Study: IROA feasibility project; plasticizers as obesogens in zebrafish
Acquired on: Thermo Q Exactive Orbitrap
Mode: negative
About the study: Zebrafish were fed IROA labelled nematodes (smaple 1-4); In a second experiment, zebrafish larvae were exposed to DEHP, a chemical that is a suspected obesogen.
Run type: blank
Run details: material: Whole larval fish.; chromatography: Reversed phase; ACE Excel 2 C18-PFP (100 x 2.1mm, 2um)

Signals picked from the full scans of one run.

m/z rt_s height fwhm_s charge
118.041 460 2.9e4 72 -
135.031 460 2.3e4 12 -
215.001 460 2.3e4 3 -
209.068 460 2.2e4 4 -
176.046 460 2.2e4 4 -
199.062 460 2.2e4 2 -
146.036 460 2.1e4 3 -
501.169 460 1.9e4 2 -
133.041 460 1.7e4 30 -
109.041 460 1.8e5 109 -
112.999 460 9.3e4 260 -
519.216 460 8.5e4 3 -
127.051 460 8.0e4 97 -
97.004 460 7.9e4 3 -
312.116 460 4.6e4 2 -
96.009 460 4.4e4 35 -
481.239 460 4.2e4 2 -
310.107 460 4.1e4 3 -
175.062 460 3.4e4 44 -
334.047 460 3.2e4 4 -
121.052 460 2.9e4 22 -
123.056 460 2.9e4 49 -
229.071 460 2.5e4 3 -
244.130 460 2.5e4 1 -
91.030 460 2.5e4 13 -
518.213 460 2.2e4 1 -
183.040 460 2.2e4 5 -
128.010 460 2.0e4 2 -
467.201 460 1.9e4 2 -
458.252 460 1.7e4 1 -
135.971 460 1.7e4 2 -
750.308 460 1.6e4 2 -
91.026 460 1.6e4 7 -
271.071 460 3.2e4 3 -
189.077 460 3.2e4 2 -
191.057 460 2.9e4 59 -
360.049 460 2.8e4 4 -
340.066 460 2.5e4 2 -
290.135 460 2.1e4 2 -
184.072 460 2.1e4 59 -
328.100 460 1.8e4 2 -
105.046 460 1.7e4 4 -
298.079 460 1.7e4 3 -
452.229 460 1.7e4 2 -
299.097 460 7.6e4 3 -
509.186 460 1.8e4 3 -
350.093 461 1.5e5 4 -
412.064 461 5.7e4 2 -
92.928 461 2.1e4 50 -
418.082 461 1.9e4 2 -
275.150 461 1.7e4 2 -
245.103 461 1.1e5 2 1
197.963 461 2.5e4 26 -
313.090 461 1.6e4 2 -
152.978 462 5.1e4 160 -
178.978 462 2.5e4 31 -
172.940 462 3.9e4 27 -
171.067 462 3.5e4 2 -
215.057 462 2.5e4 4 -
270.145 463 7.7e4 2 -
262.128 463 4.9e4 2 1
127.040 463 4.6e4 3 -
328.161 463 3.6e4 2 -
320.144 463 2.0e4 2 -
215.092 463 2.0e4 3 -
226.928 463 2.4e4 26 -
358.122 464 2.4e4 2 -
136.932 464 1.7e4 26 -
290.134 464 1.6e5 2 1
218.101 464 5.9e4 2 1
366.138 464 5.7e4 2 -
297.148 464 3.3e4 2 -
334.128 464 2.0e4 2 -
226.119 464 1.1e5 2 -
388.148 464 1.8e4 2 -
90.998 464 1.8e4 3 -
92.007 464 7.6e4 21 -
201.077 464 7.4e4 2 -
231.932 464 2.0e4 28 -
225.007 465 3.3e4 2 -
89.010 465 1.7e4 15 -
91.029 465 1.6e4 3 -
240.928 466 3.3e4 26 -
247.082 466 1.7e4 2 -
131.071 468 4.9e4 3 -
160.976 468 1.8e4 22 -
316.100 469 5.9e4 2 1
292.106 469 4.3e4 2 -
284.088 469 2.1e4 2 -
286.088 469 1.9e4 2 -
324.117 469 1.3e5 2 -
225.116 469 1.0e5 2 -
302.135 469 4.2e4 2 -
294.105 469 3.4e4 2 -
386.089 469 3.1e4 2 -
392.105 469 2.6e4 2 -
256.129 469 2.5e4 2 -
217.095 469 2.0e4 2 -
180.923 470 1.7e4 12 -
201.077 470 6.9e4 3 1
